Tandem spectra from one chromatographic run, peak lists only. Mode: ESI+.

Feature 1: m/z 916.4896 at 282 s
DOMINANT (>50%):
709.4197 / 621.3092
MAJOR (15-50%):
638.3371 / 752.4388
MINOR (4-15%):
916.4933 / 695.5079 / 132.1393 / 565.2500

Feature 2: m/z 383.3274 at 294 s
DOMINANT (>50%):
301.1417
MAJOR (15-50%):
383.3318
MINOR (4-15%):
366.2639 / 366.3740 / 149.0220

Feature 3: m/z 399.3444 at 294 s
DOMINANT (>50%):
301.1406 / 383.3332
MAJOR (15-50%):
366.2632
MINOR (4-15%):
366.3732 / 149.0231
TRACE (<4%):
59.0630

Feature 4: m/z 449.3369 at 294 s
DOMINANT (>50%):
413.2686 / 59.0626
MAJOR (15-50%):
149.0233 / 449.3423 / 419.3186 / 301.1422
MINOR (4-15%):
383.3332 / 275.1653
TRACE (<4%):
293.1777 / 366.2616

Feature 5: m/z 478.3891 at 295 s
DOMINANT (>50%):
458.4233
MAJOR (15-50%):
88.1134 / 325.3114
MINOR (4-15%):
478.3893 / 413.2667 / 174.1502 / 449.3404 / 419.3191

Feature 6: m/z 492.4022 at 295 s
DOMINANT (>50%):
458.4200
MAJOR (15-50%):
478.3944 / 325.3118
MINOR (4-15%):
413.2658 / 102.1279 / 449.3379
TRACE (<4%):
174.1478 / 475.2911 / 301.1372

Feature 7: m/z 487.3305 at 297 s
DOMINANT (>50%):
433.3321 / 487.3347 / 149.0230
MAJOR (15-50%):
375.2077 / 431.2705
MINOR (4-15%):
293.1741 / 307.1943 / 416.2201 / 319.1489 / 433.2701 / 263.0822 / 275.1641
TRACE (<4%):
279.1546 / 59.0634 / 433.2173 / 433.1780 / 167.0334

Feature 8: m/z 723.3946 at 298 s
DOMINANT (>50%):
683.4642
MINOR (4-15%):
487.3372 / 184.0738 / 433.3336
TRACE (<4%):
102.1283 / 375.2094 / 623.3150

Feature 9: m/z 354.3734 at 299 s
DOMINANT (>50%):
354.3741
MAJOR (15-50%):
149.0237 / 151.0285
MINOR (4-15%):
150.0263 / 284.2947
TRACE (<4%):
281.1640 / 207.0927 / 337.2280 / 206.0905 / 337.3049 / 59.0524

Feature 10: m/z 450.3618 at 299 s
DOMINANT (>50%):
149.0232
MAJOR (15-50%):
391.2852 / 59.0626
MINOR (4-15%):
167.0345 / 279.1597 / 354.3749

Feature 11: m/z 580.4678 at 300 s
DOMINANT (>50%):
450.3456 / 302.1446 / 301.1429 / 413.3047 / 580.4751 / 391.2852 / 520.4339
MAJOR (15-50%):
133.0649 / 59.0632 / 433.3306 / 149.0228 / 279.1582
MINOR (4-15%):
520.3842 / 520.4631 / 503.3120 / 520.3539 / 520.3225 / 502.3703

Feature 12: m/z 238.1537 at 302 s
DOMINANT (>50%):
149.0241
MINOR (4-15%):
221.1501 / 238.1564 / 205.0821 / 205.1696
TRACE (<4%):
84.0829 / 154.1007 / 59.0517 / 154.0618 / 155.0820

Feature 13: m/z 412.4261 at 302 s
DOMINANT (>50%):
149.0237 / 395.3837 / 59.0637 / 238.1528
MAJOR (15-50%):
395.2633 / 238.1685 / 175.1314 / 87.0439
MINOR (4-15%):
59.0512 / 221.1382 / 367.2654 / 363.3475 / 196.1381 / 196.1087 / 238.1961 / 165.1623 / 363.3222 / 179.0750

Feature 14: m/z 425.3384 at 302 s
DOMINANT (>50%):
395.3905 / 395.2613 / 412.2875 / 412.3856
MAJOR (15-50%):
149.0229 / 238.1594 / 412.3080 / 412.4236 / 59.0646 / 425.3354 / 175.1312 / 377.3546 / 238.1865 / 221.1445
MINOR (4-15%):
363.3305 / 149.1318 / 196.1008 / 203.1268

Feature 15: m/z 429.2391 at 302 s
DOMINANT (>50%):
429.2384 / 395.3922
MAJOR (15-50%):
425.3409 / 395.2672 / 412.3792 / 412.2854 / 425.3701 / 412.3110 / 425.2857 / 412.4208
MINOR (4-15%):
59.0621 / 165.0884 / 377.3565 / 239.1575 / 425.2423 / 239.1401 / 425.2178 / 341.1623

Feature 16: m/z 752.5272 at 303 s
DOMINANT (>50%):
752.5263 / 132.1386 / 429.2375
MAJOR (15-50%):
184.0748 / 395.3888 / 412.2899
MINOR (4-15%):
429.3258 / 395.2638 / 412.3788 / 395.2970 / 425.3058 / 413.2615 / 425.3304 / 429.2805 / 425.2181 / 429.3894 / 425.3821 / 429.2997

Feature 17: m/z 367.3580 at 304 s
DOMINANT (>50%):
340.3570 / 88.1129
MAJOR (15-50%):
89.1153
MINOR (4-15%):
284.2999

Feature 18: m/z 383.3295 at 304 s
DOMINANT (>50%):
340.3577 / 383.3328
MAJOR (15-50%):
301.1422 / 366.2649 / 367.3651 / 366.3759
MINOR (4-15%):
367.2507 / 366.2054 / 279.0918 / 323.3109 / 317.3245 / 285.2991 / 284.2892 / 149.0229 / 367.2024 / 367.3882 / 367.2804
TRACE (<4%):
367.3103

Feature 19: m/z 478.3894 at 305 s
DOMINANT (>50%):
413.2650 / 88.1132
MAJOR (15-50%):
455.3165 / 478.3869 / 383.3329
MINOR (4-15%):
340.3620 / 301.1407 / 414.2727
TRACE (<4%):
418.1620 / 367.3690

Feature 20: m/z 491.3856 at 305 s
DOMINANT (>50%):
413.2672
MAJOR (15-50%):
59.0630 / 455.3182 / 478.3896 / 491.3863 / 383.3307
MINOR (4-15%):
340.3639 / 301.1411 / 418.1725 / 357.3011 / 367.3649 / 366.3666
TRACE (<4%):
414.2688 / 413.3500 / 366.2635

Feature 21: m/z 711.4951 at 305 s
DOMINANT (>50%):
675.5415 / 184.0728
MAJOR (15-50%):
653.4542 / 413.2658 / 670.4756 / 519.3665
MINOR (4-15%):
59.0624 / 675.4122 / 478.3872 / 455.3206 / 675.4512 / 491.3813 / 385.2950 / 501.3586 / 670.5181
TRACE (<4%):
383.3368 / 239.2361

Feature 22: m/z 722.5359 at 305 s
DOMINANT (>50%):
711.5098 / 722.5312 / 675.5488
MAJOR (15-50%):
184.0732 / 653.4557
MINOR (4-15%):
413.2683 / 519.3637 / 670.4852 / 675.4258 / 102.1279 / 385.2957 / 491.3974 / 478.3937
TRACE (<4%):
455.3168 / 711.6085 / 653.4191 / 383.3336 / 711.4111

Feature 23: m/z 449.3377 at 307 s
DOMINANT (>50%):
59.0630
MAJOR (15-50%):
352.3574 / 449.3394 / 433.3325
MINOR (4-15%):
149.0229 / 353.3577
TRACE (<4%):
275.1637 / 289.1847

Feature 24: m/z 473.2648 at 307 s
DOMINANT (>50%):
458.4215
MAJOR (15-50%):
325.3110
MINOR (4-15%):
174.1481 / 449.3407 / 352.3580
TRACE (<4%):
156.1381 / 433.3328

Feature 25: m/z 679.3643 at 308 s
DOMINANT (>50%):
679.3660
MAJOR (15-50%):
458.4201
MINOR (4-15%):
59.0630 / 184.0734
TRACE (<4%):
663.3756 / 325.3099 / 663.4680 / 185.0766 / 417.1613 / 449.3449 / 663.5068 / 473.2751 / 487.2399 / 433.3357

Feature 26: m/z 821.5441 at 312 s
DOMINANT (>50%):
623.5042 / 808.5169 / 821.5492
MAJOR (15-50%):
219.1737 / 301.1425
MINOR (4-15%):
786.5021 / 804.5219 / 350.1697
TRACE (<4%):
723.5348 / 568.3443 / 790.5429

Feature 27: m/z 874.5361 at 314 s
DOMINANT (>50%):
859.5779
MAJOR (15-50%):
599.5029 / 874.5425
MINOR (4-15%):
852.5632 / 691.4713
TRACE (<4%):
815.4620 / 313.2744

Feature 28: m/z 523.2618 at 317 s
DOMINANT (>50%):
523.2618 / 159.0791
MAJOR (15-50%):
131.0854
MINOR (4-15%):
215.0822 / 159.0196 / 498.3282 / 253.1210 / 131.0475 / 107.0496
TRACE (<4%):
165.0907 / 498.4643 / 129.0709 / 498.3671 / 169.0751 / 144.0573 / 117.0699 / 145.0642 / 147.0775

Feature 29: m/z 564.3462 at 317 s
DOMINANT (>50%):
523.2620 / 159.0802
MAJOR (15-50%):
564.3514 / 159.0197
MINOR (4-15%):
219.1753 / 215.0810 / 253.1200 / 523.3265 / 523.3717 / 131.0851 / 145.0621 / 498.3326
TRACE (<4%):
498.3736 / 131.0457 / 523.4251 / 165.0939

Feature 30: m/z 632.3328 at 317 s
DOMINANT (>50%):
523.2659
MAJOR (15-50%):
159.0796 / 219.1742
MINOR (4-15%):
564.3522 / 346.1766 / 163.1107 / 564.3293 / 253.1232 / 215.0803 / 260.1616 / 564.3835 / 159.0208 / 547.4011
TRACE (<4%):
260.1737 / 523.4351 / 498.3702 / 203.1375 / 564.5046

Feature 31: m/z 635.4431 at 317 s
DOMINANT (>50%):
523.2646 / 635.4415
MAJOR (15-50%):
564.3488 / 159.0796 / 564.4324 / 219.1761 / 59.0623
MINOR (4-15%):
346.1750 / 564.3244 / 215.0870 / 260.1665 / 163.1105 / 632.3647 / 523.4051 / 159.0169 / 449.4076 / 253.1214 / 523.3139

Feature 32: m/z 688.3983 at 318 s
DOMINANT (>50%):
523.2580 / 635.4467
MAJOR (15-50%):
564.3457 / 219.1742 / 163.1116
MINOR (4-15%):
523.3889 / 635.5331 / 159.0834 / 260.1645 / 632.3263 / 632.3900 / 179.1050 / 523.4590 / 393.3080 / 149.0222 / 564.3834 / 632.5250 / 392.2851

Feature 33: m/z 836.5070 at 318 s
DOMINANT (>50%):
817.5444 / 778.5399 / 219.1744 / 564.3433
MAJOR (15-50%):
632.3358 / 782.5131 / 651.5237 / 346.1770 / 688.4005
MINOR (4-15%):
217.1588 / 736.5314 / 695.4999 / 817.4815 / 260.1671 / 184.0727 / 645.4933

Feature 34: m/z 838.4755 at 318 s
DOMINANT (>50%):
838.4789 / 817.5416 / 778.5402 / 836.5295
MAJOR (15-50%):
651.5325 / 564.3445 / 695.4938
MINOR (4-15%):
632.3359 / 782.5172 / 219.1758 / 184.0740 / 688.3983 / 649.5192 / 346.1784 / 736.5295
TRACE (<4%):
780.5457 / 650.5231 / 217.1581

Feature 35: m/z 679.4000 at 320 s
DOMINANT (>50%):
653.4434
MAJOR (15-50%):
670.4707
MINOR (4-15%):
621.3455 / 59.0627 / 119.0858 / 519.3722
TRACE (<4%):
385.2968

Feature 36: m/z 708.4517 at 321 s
DOMINANT (>50%):
704.5252 / 701.5587 / 679.3800
MAJOR (15-50%):
184.0731 / 653.4457 / 88.1130
MINOR (4-15%):
670.4772 / 621.3557

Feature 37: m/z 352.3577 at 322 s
DOMINANT (>50%):
301.1424 / 352.3574
MINOR (4-15%):
149.0234 / 74.0976
TRACE (<4%):
313.1505

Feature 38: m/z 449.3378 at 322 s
DOMINANT (>50%):
59.0630
MAJOR (15-50%):
352.3572 / 301.1403 / 449.3409
TRACE (<4%):
299.1613

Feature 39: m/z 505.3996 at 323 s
DOMINANT (>50%):
449.3421 / 352.3588 / 59.0633 / 301.1387
MAJOR (15-50%):
505.4044
MINOR (4-15%):
449.3946 / 399.2503 / 399.3121 / 352.2007 / 352.2412
TRACE (<4%):
299.1552 / 449.4187 / 399.3317

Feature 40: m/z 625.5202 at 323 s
DOMINANT (>50%):
625.5146
MAJOR (15-50%):
449.3419 / 352.3589 / 505.3988
MINOR (4-15%):
301.1408 / 534.4488 / 339.2870 / 505.4468 / 352.2700
TRACE (<4%):
399.2588 / 534.3586 / 470.3593 / 59.0620 / 505.4284 / 534.4120 / 505.3310 / 449.2640 / 449.3918

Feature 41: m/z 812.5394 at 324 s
DOMINANT (>50%):
689.5629 / 800.5188 / 812.5360
MAJOR (15-50%):
627.5214 / 184.0736
MINOR (4-15%):
741.4476 / 675.4249 / 653.4448 / 617.4598 / 623.5026 / 625.5166 / 754.5415 / 671.4974 / 626.5228

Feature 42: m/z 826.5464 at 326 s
DOMINANT (>50%):
599.5032
MAJOR (15-50%):
788.5403
MINOR (4-15%):
728.5241 / 771.5224 / 413.2654 / 313.2732 / 803.5501

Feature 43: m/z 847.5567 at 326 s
DOMINANT (>50%):
599.5018 / 826.5416
MAJOR (15-50%):
832.5107 / 788.5385
MINOR (4-15%):
847.5538 / 728.5160 / 771.5145 / 832.5737 / 647.5025 / 413.2673 / 767.4664 / 803.5400 / 643.4615 / 728.5673 / 313.2740 / 643.4891 / 207.9979
TRACE (<4%):
552.3491

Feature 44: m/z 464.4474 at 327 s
DOMINANT (>50%):
429.3737
MAJOR (15-50%):
165.0921
MINOR (4-15%):
203.1274 / 464.4541 / 149.0245 / 264.2672 / 163.1089 / 149.0961 / 205.1198 / 177.0887 / 427.3829 / 447.3491 / 401.3351
TRACE (<4%):
219.1356 / 233.1577 / 71.0872 / 191.1098 / 303.2257

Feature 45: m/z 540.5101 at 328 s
DOMINANT (>50%):
264.2678 / 464.4509 / 429.3710 / 165.0893
MAJOR (15-50%):
463.3762 / 211.0942 / 498.3518
MINOR (4-15%):
498.4053 / 427.3698 / 447.3448 / 282.2850 / 482.4510 / 252.2716 / 193.0903 / 523.4093 / 465.3992 / 463.3551 / 429.4116

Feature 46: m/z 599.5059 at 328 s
DOMINANT (>50%):
429.3770 / 264.2693 / 464.4445
MAJOR (15-50%):
165.0925 / 463.3750 / 211.0953
MINOR (4-15%):
498.4200 / 282.2753 / 313.2792 / 252.2652 / 446.4351 / 498.3784 / 523.4077 / 191.1043 / 482.4129 / 498.3604 / 482.4485 / 465.4220

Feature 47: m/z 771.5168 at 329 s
DOMINANT (>50%):
754.5365 / 730.5380
MAJOR (15-50%):
184.0728
MINOR (4-15%):
721.5873

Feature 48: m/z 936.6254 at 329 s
DOMINANT (>50%):
878.5696
MAJOR (15-50%):
936.6232
MINOR (4-15%):
804.5566 / 184.0728
TRACE (<4%):
675.5371

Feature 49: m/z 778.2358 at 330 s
DOMINANT (>50%):
778.2347 / 184.0740
MAJOR (15-50%):
371.1044 / 355.0686 / 373.1035
MINOR (4-15%):
447.1183 / 356.0705 / 357.0651 / 431.0832 / 299.0687 / 372.1098 / 505.0934 / 297.0836 / 503.1069 / 300.0657 / 446.1169 / 372.0920 / 743.1823

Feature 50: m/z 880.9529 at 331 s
DOMINANT (>50%):
184.0736
MAJOR (15-50%):
185.0764
MINOR (4-15%):
186.0777 / 695.5045 / 877.7700

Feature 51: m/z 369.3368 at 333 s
DOMINANT (>50%):
369.3380
MAJOR (15-50%):
267.2707 / 85.0662
MINOR (4-15%):
57.0723 / 352.2371 / 301.1399
TRACE (<4%):
123.1179 / 59.0624 / 351.3319 / 71.0885 / 88.1135 / 137.1349 / 165.1629 / 151.1518 / 249.2574 / 285.2840 / 324.3214 / 352.3086

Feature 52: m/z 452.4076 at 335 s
DOMINANT (>50%):
235.1719
MAJOR (15-50%):
182.1180 / 277.2207
MINOR (4-15%):
179.1043 / 239.1579
TRACE (<4%):
133.0855

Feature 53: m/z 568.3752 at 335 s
DOMINANT (>50%):
551.3307
MAJOR (15-50%):
439.2052 / 495.2668
MINOR (4-15%):
383.1412 / 327.0789
TRACE (<4%):
452.4113

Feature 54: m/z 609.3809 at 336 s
DOMINANT (>50%):
551.3313 / 609.3837 / 439.2051
MAJOR (15-50%):
495.2681 / 383.1424 / 59.0632
MINOR (4-15%):
327.0790 / 568.3593

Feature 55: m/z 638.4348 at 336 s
DOMINANT (>50%):
621.3121 / 609.3837 / 551.3275 / 638.4366
MAJOR (15-50%):
439.2043 / 495.2675 / 509.1782 / 88.1128
MINOR (4-15%):
383.1407 / 565.2526 / 568.3600 / 453.1234 / 335.1782 / 327.0755
TRACE (<4%):
279.1149 / 223.0508 / 271.2064

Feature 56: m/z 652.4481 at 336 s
DOMINANT (>50%):
621.3105
MAJOR (15-50%):
609.3869 / 638.4374 / 551.3295 / 509.1876 / 652.4469 / 565.2482 / 439.2026 / 495.2681
MINOR (4-15%):
638.3350 / 453.1264 / 335.1783 / 638.3625 / 383.1429 / 102.1288
TRACE (<4%):
568.3578 / 279.1133 / 223.0522

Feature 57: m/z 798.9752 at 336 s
DOMINANT (>50%):
621.3088
MAJOR (15-50%):
638.4343 / 609.3837 / 652.4456 / 551.3265 / 509.1907 / 565.2469 / 638.3437 / 439.2010
MINOR (4-15%):
614.5271 / 495.2569 / 495.2831 / 453.1314 / 383.1415 / 613.5108 / 652.5354
TRACE (<4%):
335.1794 / 652.5712

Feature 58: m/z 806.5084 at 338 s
DOMINANT (>50%):
780.5570
MAJOR (15-50%):
184.0734
MINOR (4-15%):
588.3393 / 370.1744 / 185.0764 / 220.1767 / 219.1744
TRACE (<4%):
221.1813

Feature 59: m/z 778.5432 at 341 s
DOMINANT (>50%):
762.5103 / 621.4904 / 756.5556
MAJOR (15-50%):
778.5359 / 577.5213
MINOR (4-15%):
704.5775 / 184.0727 / 730.5407

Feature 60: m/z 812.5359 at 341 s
DOMINANT (>50%):
812.5285 / 671.5059 / 219.1750
MAJOR (15-50%):
784.5298 / 762.5121 / 627.5309 / 621.4887 / 756.5580
MINOR (4-15%):
778.5454 / 599.5044 / 577.5220
TRACE (<4%):
704.5748 / 385.2779 / 184.0729 / 730.5391 / 762.5910 / 626.5232

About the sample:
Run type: pooled QC
Title: Metabolomics Workbench ST000682 - GNPS - Retinal tissue knockout to study efflux of cholesterol (AGCA1/G1 double KO - TY and LysM cre) - part II
Keywords: Metabolomics Workbench, ST000682, MS analysis
